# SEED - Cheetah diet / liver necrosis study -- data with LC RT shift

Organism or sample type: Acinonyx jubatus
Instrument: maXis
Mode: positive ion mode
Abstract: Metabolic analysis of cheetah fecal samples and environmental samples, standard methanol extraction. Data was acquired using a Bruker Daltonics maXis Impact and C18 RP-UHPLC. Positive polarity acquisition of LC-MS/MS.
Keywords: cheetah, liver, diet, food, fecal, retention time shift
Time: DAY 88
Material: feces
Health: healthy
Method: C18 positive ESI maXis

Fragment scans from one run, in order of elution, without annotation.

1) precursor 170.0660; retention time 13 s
m/z=68.9819, y=59
m/z=84.9597, y=43
m/z=86.9925, y=100
m/z=95.0601, y=27
m/z=96.9886, y=12
m/z=100.0266, y=13
m/z=105.0030, y=46
m/z=110.0079, y=22
m/z=123.0126, y=12
m/z=128.0201, y=23

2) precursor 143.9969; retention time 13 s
m/z=70.0654, y=4
m/z=72.0798, y=8
m/z=84.0807, y=93
m/z=84.9594, y=100
m/z=86.0939, y=5
m/z=102.9703, y=11
m/z=112.0208, y=18
m/z=112.1109, y=5
m/z=113.0296, y=45
m/z=126.0363, y=15

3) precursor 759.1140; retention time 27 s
m/z=121.0646, y=38
m/z=138.0907, y=14
m/z=622.0292, y=100
m/z=623.0330, y=16

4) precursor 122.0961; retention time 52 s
m/z=77.0388, y=33
m/z=78.0428, y=8
m/z=79.0539, y=32
m/z=81.0337, y=5
m/z=95.0483, y=9
m/z=103.0537, y=84
m/z=104.0566, y=11
m/z=105.0451, y=8
m/z=105.0694, y=100
m/z=106.0734, y=13

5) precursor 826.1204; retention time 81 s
m/z=188.0700, y=35
m/z=189.0728, y=5
m/z=205.0985, y=14
m/z=622.0294, y=100
m/z=623.0330, y=16

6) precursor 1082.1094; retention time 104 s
m/z=144.0808, y=100
m/z=145.0849, y=15
m/z=161.1075, y=30

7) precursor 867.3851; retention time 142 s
m/z=171.0745, y=8
m/z=357.1387, y=7
m/z=414.1992, y=7
m/z=438.1986, y=11
m/z=454.2054, y=8
m/z=511.2556, y=45
m/z=512.2562, y=14
m/z=681.3221, y=100
m/z=682.3235, y=32
m/z=867.3848, y=78

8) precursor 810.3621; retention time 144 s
m/z=268.1262, y=9
m/z=357.1750, y=15
m/z=438.2008, y=8
m/z=454.2290, y=72
m/z=455.2358, y=20
m/z=511.2525, y=12
m/z=624.2994, y=100
m/z=625.3005, y=30
m/z=792.3428, y=8
m/z=810.3624, y=70

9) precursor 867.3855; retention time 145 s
m/z=171.0762, y=8
m/z=414.1995, y=9
m/z=438.1991, y=13
m/z=454.1919, y=9
m/z=511.2515, y=64
m/z=512.2529, y=15
m/z=681.3201, y=100
m/z=682.3251, y=37
m/z=683.3281, y=6
m/z=867.3867, y=81

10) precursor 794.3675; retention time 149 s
m/z=171.0760, y=11
m/z=268.1279, y=7
m/z=357.1753, y=22
m/z=438.2003, y=8
m/z=527.2443, y=11
m/z=535.2495, y=8
m/z=624.2966, y=50
m/z=625.3026, y=20
m/z=681.3144, y=6
m/z=794.3667, y=100

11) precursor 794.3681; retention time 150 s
m/z=171.0769, y=11
m/z=268.1286, y=10
m/z=357.1779, y=31
m/z=438.2019, y=5
m/z=527.2457, y=11
m/z=535.2520, y=5
m/z=624.2984, y=60
m/z=625.3029, y=18
m/z=681.3225, y=6
m/z=794.3676, y=100

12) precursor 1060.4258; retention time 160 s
m/z=187.0712, y=9
m/z=329.1415, y=10
m/z=411.1499, y=18
m/z=581.2220, y=14
m/z=632.2725, y=62
m/z=633.2731, y=20
m/z=634.2589, y=10
m/z=652.2526, y=11
m/z=670.2643, y=10
m/z=1060.4254, y=100

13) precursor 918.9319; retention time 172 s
m/z=226.1178, y=23
m/z=297.1531, y=16
m/z=317.1437, y=15
m/z=354.1768, y=26
m/z=414.1971, y=100
m/z=415.1996, y=20
m/z=451.2314, y=15
m/z=535.2540, y=16
m/z=621.3024, y=27
m/z=681.3196, y=43

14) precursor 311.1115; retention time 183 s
m/z=110.0722, y=8
m/z=117.0339, y=7
m/z=120.0831, y=13
m/z=136.0735, y=8
m/z=137.0586, y=100
m/z=138.0626, y=13
m/z=145.0280, y=22
m/z=177.0528, y=32
m/z=179.0686, y=47
m/z=180.0730, y=6

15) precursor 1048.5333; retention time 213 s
m/z=648.3035, y=20
m/z=731.3389, y=40
m/z=749.3639, y=22
m/z=826.4122, y=25
m/z=827.4211, y=24
m/z=844.4241, y=100
m/z=845.4240, y=43
m/z=862.4342, y=90
m/z=863.4310, y=37
m/z=1048.5343, y=66

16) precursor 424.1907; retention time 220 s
m/z=86.0969, y=5
m/z=110.0703, y=4
m/z=120.0799, y=11
m/z=124.0765, y=18
m/z=136.0752, y=4
m/z=180.1015, y=100
m/z=181.1054, y=13
m/z=245.0731, y=5
m/z=303.1675, y=11

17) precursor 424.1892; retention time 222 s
m/z=124.0750, y=15
m/z=180.1014, y=100
m/z=181.1049, y=18
m/z=303.1707, y=11

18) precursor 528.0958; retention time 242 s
m/z=255.0652, y=10
m/z=274.0380, y=12
m/z=277.0471, y=100
m/z=278.0500, y=8
m/z=283.0422, y=7

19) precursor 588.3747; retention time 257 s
m/z=215.1396, y=4
m/z=343.1659, y=100
m/z=344.1683, y=16
m/z=355.2633, y=33
m/z=356.2671, y=13
m/z=373.2758, y=6
m/z=466.2343, y=8
m/z=467.2411, y=4

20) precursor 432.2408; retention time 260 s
m/z=109.1005, y=5
m/z=139.1126, y=12
m/z=147.1179, y=6
m/z=193.1221, y=5
m/z=275.2010, y=9
m/z=277.2164, y=6
m/z=293.2111, y=15
m/z=398.2341, y=7
m/z=429.2615, y=100
m/z=430.2644, y=47

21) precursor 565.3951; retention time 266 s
m/z=175.1184, y=10
m/z=353.2493, y=10
m/z=403.1590, y=15
m/z=421.1682, y=8
m/z=467.1404, y=20
m/z=483.1136, y=6
m/z=485.1517, y=38
m/z=503.1623, y=15
m/z=563.3212, y=20
m/z=565.3964, y=100

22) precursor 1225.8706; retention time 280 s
m/z=355.2637, y=69
m/z=356.2670, y=18
m/z=373.2742, y=100
m/z=374.2776, y=26
m/z=391.2845, y=17
m/z=392.2881, y=5
m/z=799.5718, y=5
m/z=817.5823, y=8

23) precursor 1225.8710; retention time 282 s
m/z=355.2634, y=69
m/z=356.2669, y=18
m/z=373.2740, y=100
m/z=374.2769, y=26
m/z=375.2812, y=5
m/z=389.2702, y=5
m/z=391.2841, y=15
m/z=407.2798, y=12
m/z=817.5820, y=5

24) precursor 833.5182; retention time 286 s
m/z=353.2473, y=9
m/z=355.2644, y=6
m/z=371.2583, y=9
m/z=373.2746, y=20
m/z=387.2525, y=8
m/z=405.2637, y=5
m/z=427.2460, y=100
m/z=428.2499, y=26
m/z=429.2610, y=9
m/z=431.2771, y=19

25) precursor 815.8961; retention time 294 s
m/z=247.1704, y=5
m/z=337.2520, y=11
m/z=355.2635, y=100
m/z=356.2663, y=25
m/z=373.2737, y=99
m/z=374.2766, y=26

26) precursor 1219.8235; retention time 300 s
m/z=335.2379, y=9
m/z=353.2480, y=58
m/z=354.2513, y=16
m/z=371.2588, y=36
m/z=372.2619, y=9
m/z=389.2690, y=88
m/z=390.2729, y=23
m/z=407.2795, y=100
m/z=408.2830, y=26
m/z=813.5516, y=15

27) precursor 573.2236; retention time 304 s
m/z=166.0853, y=20
m/z=283.0608, y=14
m/z=448.1396, y=100
m/z=449.1427, y=28
m/z=450.1444, y=5

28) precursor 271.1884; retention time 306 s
m/z=93.0681, y=5
m/z=95.0855, y=5
m/z=105.0701, y=5
m/z=271.1870, y=100

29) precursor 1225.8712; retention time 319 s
m/z=355.2638, y=58
m/z=356.2669, y=15
m/z=373.2744, y=100
m/z=374.2777, y=26
m/z=391.2849, y=7
m/z=799.5729, y=7
m/z=817.5833, y=24
m/z=818.5864, y=13

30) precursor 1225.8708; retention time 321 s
m/z=355.2632, y=63
m/z=356.2661, y=18
m/z=373.2735, y=100
m/z=374.2777, y=23
m/z=375.2801, y=4
m/z=391.2834, y=6
m/z=799.5739, y=7
m/z=817.5842, y=19
m/z=818.5815, y=8
m/z=819.5866, y=5

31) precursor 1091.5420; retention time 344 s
m/z=120.0800, y=5
m/z=507.1341, y=20
m/z=1091.5428, y=100

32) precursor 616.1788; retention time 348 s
m/z=331.9595, y=7
m/z=393.9694, y=6
m/z=415.9762, y=7
m/z=477.9896, y=6
m/z=513.2236, y=6
m/z=540.0060, y=11
m/z=557.1608, y=36
m/z=558.0109, y=10
m/z=558.1658, y=21
m/z=616.1745, y=100

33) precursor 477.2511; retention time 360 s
m/z=395.2244, y=21
m/z=413.2357, y=31
m/z=414.2393, y=7
m/z=431.2466, y=95
m/z=432.2497, y=26
m/z=433.2527, y=8
m/z=449.2581, y=100
m/z=450.2603, y=29
m/z=451.2603, y=7
m/z=467.2713, y=16

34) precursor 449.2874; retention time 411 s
m/z=321.2080, y=17
m/z=337.2039, y=6
m/z=339.2232, y=45
m/z=340.2230, y=13
m/z=355.2134, y=5
m/z=357.2313, y=15
m/z=358.2320, y=11
m/z=375.2303, y=8
m/z=449.2859, y=100

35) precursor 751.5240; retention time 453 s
m/z=530.4005, y=6
m/z=573.4207, y=7
m/z=590.4210, y=100
m/z=591.4210, y=48
m/z=592.4224, y=8
m/z=608.4332, y=27
m/z=609.4226, y=8
m/z=610.4393, y=9
m/z=626.4482, y=6
m/z=715.4988, y=12

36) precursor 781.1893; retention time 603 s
m/z=80.9492, y=3
m/z=223.0618, y=4
m/z=237.1135, y=3
m/z=299.0721, y=3
m/z=355.0731, y=7
m/z=356.0660, y=4
m/z=357.0659, y=7
m/z=359.0251, y=5
m/z=433.0940, y=2
m/z=781.1898, y=100

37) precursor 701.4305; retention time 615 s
m/z=193.0861, y=5
m/z=197.0768, y=5
m/z=209.0818, y=9
m/z=283.1182, y=7
m/z=365.1932, y=6
m/z=698.4688, y=6
m/z=698.9852, y=6
m/z=699.4739, y=9
m/z=699.6194, y=6
m/z=701.4304, y=100

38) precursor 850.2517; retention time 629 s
m/z=223.0644, y=20
m/z=285.0130, y=18
m/z=299.0652, y=22
m/z=300.0663, y=13
m/z=355.0703, y=100
m/z=356.0724, y=33
m/z=357.0663, y=22
m/z=359.0302, y=26
m/z=371.1024, y=37
m/z=429.0887, y=23

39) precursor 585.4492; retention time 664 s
m/z=107.9671, y=7
m/z=123.0423, y=7
m/z=132.9899, y=5
m/z=158.9632, y=11
m/z=197.0764, y=4
m/z=223.0989, y=4
m/z=529.3801, y=6
m/z=582.3682, y=5
m/z=583.3688, y=4
m/z=585.4496, y=100

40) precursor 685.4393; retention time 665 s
m/z=158.9665, y=13
m/z=175.0325, y=8
m/z=181.0850, y=8
m/z=209.0780, y=16
m/z=216.9215, y=8
m/z=383.1714, y=8
m/z=682.4652, y=17
m/z=682.7935, y=9
m/z=683.4224, y=9
m/z=685.4364, y=100

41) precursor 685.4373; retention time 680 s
m/z=685.4374, y=100

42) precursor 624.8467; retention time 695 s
m/z=158.9635, y=12
m/z=216.9219, y=9
m/z=226.9517, y=10
m/z=540.0110, y=11
m/z=622.0292, y=100
m/z=623.0327, y=17

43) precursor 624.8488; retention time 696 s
m/z=90.9778, y=4
m/z=158.9669, y=11
m/z=216.9216, y=8
m/z=226.9517, y=10
m/z=475.9982, y=7
m/z=477.9861, y=8
m/z=540.0024, y=17
m/z=558.0191, y=5
m/z=622.0301, y=100
m/z=623.0299, y=17

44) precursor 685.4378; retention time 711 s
m/z=90.9757, y=4
m/z=123.0404, y=4
m/z=158.9643, y=12
m/z=197.0793, y=4
m/z=216.9235, y=7
m/z=218.9217, y=4
m/z=226.9490, y=15
m/z=682.4153, y=5
m/z=683.4362, y=5
m/z=685.4355, y=100

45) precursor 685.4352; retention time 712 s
m/z=90.9762, y=5
m/z=123.0405, y=5
m/z=158.9651, y=11
m/z=216.9221, y=6
m/z=218.9194, y=3
m/z=226.9511, y=18
m/z=343.2201, y=4
m/z=683.4376, y=7
m/z=683.6246, y=5
m/z=685.4364, y=100

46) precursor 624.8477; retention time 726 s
m/z=90.9761, y=5
m/z=158.9638, y=10
m/z=216.9216, y=9
m/z=218.9205, y=5
m/z=226.9511, y=18
m/z=540.0041, y=11
m/z=622.0289, y=100
m/z=623.0324, y=18
